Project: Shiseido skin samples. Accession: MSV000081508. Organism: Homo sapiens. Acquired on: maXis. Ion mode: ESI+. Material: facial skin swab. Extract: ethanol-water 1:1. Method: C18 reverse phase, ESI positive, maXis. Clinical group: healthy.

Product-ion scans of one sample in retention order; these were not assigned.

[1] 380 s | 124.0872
(124.0357 24.2)
(124.0865 100.0)
(124.5018 6.3)

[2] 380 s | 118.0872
(118.0331 10.5)
(118.0875 100.0)
(118.1181 12.8)
(118.2607 4.9)

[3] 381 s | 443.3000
(195.0872 5.5)
(198.9939 5.7)
(199.0583 5.4)
(202.9618 7.9)
(220.9745 9.4)
(238.9827 5.5)
(302.8727 5.2)
(318.7428 6.8)
(333.0963 14.1)
(443.2991 100.0)

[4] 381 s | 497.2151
(137.0215 43.6)
(253.2133 38.5)
(275.1172 100.0)
(293.1262 78.6)
(325.1224 37.5)
(361.3878 34.2)
(400.8530 45.1)
(457.8133 34.2)
(459.8254 72.4)
(497.2185 46.9)

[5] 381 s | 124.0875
(105.9355 19.3)
(124.0889 100.0)

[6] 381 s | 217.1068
(98.9760 25.6)
(174.9721 59.1)
(184.9489 12.4)
(195.1070 33.8)
(205.2010 23.7)
(217.1076 100.0)

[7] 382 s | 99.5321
(79.0215 46.0)
(88.0211 36.6)
(88.2760 5.0)
(90.5265 100.0)
(99.5326 82.7)

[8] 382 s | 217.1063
(97.1011 4.6)
(131.0020 10.4)
(158.0588 8.1)
(188.9606 9.6)
(217.1044 100.0)

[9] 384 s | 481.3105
(234.0705 43.4)
(285.8154 46.9)
(329.1852 94.9)
(329.6836 58.7)
(337.1756 70.9)
(355.2108 41.3)
(438.2323 43.9)
(442.8564 51.5)
(479.2954 100.0)
(481.3034 89.3)

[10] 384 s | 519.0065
(117.0901 31.4)
(133.0872 58.4)
(162.1046 32.7)
(290.1663 27.7)
(399.9605 26.7)
(415.8206 26.0)
(425.4898 25.2)
(498.5123 43.3)
(507.5020 100.0)
(516.2661 41.8)

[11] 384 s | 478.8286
(111.1166 29.1)
(177.1221 26.3)
(241.2112 27.8)
(254.1429 26.1)
(307.9134 25.1)
(329.1900 62.6)
(337.1712 100.0)
(388.4694 29.6)
(394.1953 28.3)
(472.3111 35.1)

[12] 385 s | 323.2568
(183.0809 29.9)
(241.1214 13.4)
(241.9554 20.0)
(266.2519 12.6)
(277.0946 13.0)
(284.2957 17.1)
(289.9702 14.2)
(290.9469 15.7)
(303.1879 20.4)
(323.2596 100.0)

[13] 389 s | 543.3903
(89.0611 3.4)
(102.0693 3.5)
(133.0905 6.0)
(262.1240 3.4)
(271.1470 3.4)
(377.2080 6.1)
(447.0816 4.4)
(507.5074 4.3)
(541.3231 4.4)
(543.3887 100.0)

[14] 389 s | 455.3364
(277.8778 6.9)
(287.3369 8.1)
(313.2173 7.6)
(330.3816 9.6)
(388.9470 6.5)
(441.3304 6.3)
(447.8170 6.2)
(453.3028 7.2)
(453.3988 6.9)
(455.3322 100.0)

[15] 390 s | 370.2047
(149.0231 100.0)
(167.0355 8.2)
(233.1175 19.0)
(268.0948 17.7)
(322.3153 9.2)
(368.3200 5.7)

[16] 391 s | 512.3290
(227.2015 99.1)
(322.8618 47.1)
(327.2007 100.0)
(331.1659 46.1)
(359.2099 54.3)
(361.8719 57.9)
(462.4989 52.0)
(488.7881 43.0)
(507.5148 44.3)
(509.8444 99.1)

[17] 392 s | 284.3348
(83.0829 8.1)
(126.1016 11.8)
(139.1108 7.1)
(140.1116 7.1)
(185.1899 7.1)
(205.2039 10.5)
(211.0979 9.6)
(247.2340 7.7)
(266.2200 7.5)
(284.3316 100.0)

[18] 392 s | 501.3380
(89.0614 11.9)
(103.0757 13.5)
(187.9462 13.6)
(227.2000 27.6)
(233.0779 11.0)
(373.1793 11.7)
(480.8255 11.2)
(481.2180 12.0)
(498.4919 19.7)
(501.3426 100.0)

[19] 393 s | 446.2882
(107.0672 58.7)
(133.0852 61.1)
(152.1184 60.5)
(241.1555 49.1)
(253.2127 58.7)
(254.2172 69.5)
(271.9187 52.7)
(443.3379 77.2)
(444.2970 55.7)
(446.2899 100.0)

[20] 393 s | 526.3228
(89.0614 14.0)
(183.1819 15.7)
(227.2028 100.0)
(228.2055 17.8)
(255.2350 23.5)
(256.2328 12.9)
(277.0946 12.4)
(436.8678 12.6)
(523.8506 13.2)
(526.3244 98.3)

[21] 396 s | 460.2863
(166.0874 8.6)
(184.1144 9.0)
(227.2015 86.8)
(228.2048 11.1)
(277.0921 9.3)
(425.3904 9.7)
(457.7761 15.7)
(458.2330 9.6)
(458.3161 18.4)
(460.2837 100.0)

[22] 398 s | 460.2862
(109.1097 27.6)
(177.1112 29.6)
(227.2010 38.8)
(251.0884 32.6)
(283.2628 63.8)
(290.6848 30.3)
(410.8906 27.6)
(457.2782 27.6)
(457.3151 47.0)
(458.3232 100.0)

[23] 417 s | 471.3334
(199.1149 83.5)
(210.0782 62.4)
(312.1950 71.6)
(328.9992 93.5)
(421.7776 79.8)
(426.2171 75.2)
(452.3472 79.8)
(455.2860 68.8)
(467.0792 100.0)
(469.2657 87.2)

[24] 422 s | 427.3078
(193.0601 24.4)
(223.1056 29.2)
(243.0604 23.4)
(283.2739 32.8)
(339.1771 22.7)
(388.9593 27.3)
(393.2371 26.3)
(409.3633 21.8)
(425.2855 26.0)
(427.3044 100.0)

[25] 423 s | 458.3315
(110.1011 38.9)
(131.0581 60.7)
(149.0677 36.6)
(233.1538 42.9)
(271.8551 42.0)
(292.9121 38.0)
(351.2120 53.6)
(431.3595 40.2)
(455.3402 57.1)
(456.3305 100.0)

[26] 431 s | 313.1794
(123.1128 42.0)
(201.0186 33.2)
(245.1088 37.8)
(282.1513 41.5)
(283.9280 28.0)
(299.0805 43.5)
(303.2080 55.5)
(311.1967 100.0)

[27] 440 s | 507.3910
(90.9744 12.0)
(103.0767 11.2)
(179.0163 11.7)
(269.2458 23.6)
(270.2509 12.4)
(283.2672 100.0)
(284.2692 57.2)
(336.0333 11.2)
(338.1651 12.0)
(485.2493 12.0)

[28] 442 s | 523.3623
(103.0785 17.3)
(133.0847 17.2)
(197.0924 14.7)
(283.2618 20.0)
(284.2788 18.0)
(378.2419 15.9)
(489.5172 13.5)
(498.9908 21.7)
(507.5154 17.3)
(523.3602 100.0)

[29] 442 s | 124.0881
(123.0952 15.4)
(123.5680 3.1)
(124.0870 100.0)
(124.1821 4.6)

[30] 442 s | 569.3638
(173.1306 7.4)
(215.1266 6.5)
(277.0988 10.3)
(283.2629 49.1)
(284.2638 16.9)
(307.2454 7.2)
(437.2426 15.0)
(531.6369 10.4)
(567.3857 56.5)
(569.3585 100.0)
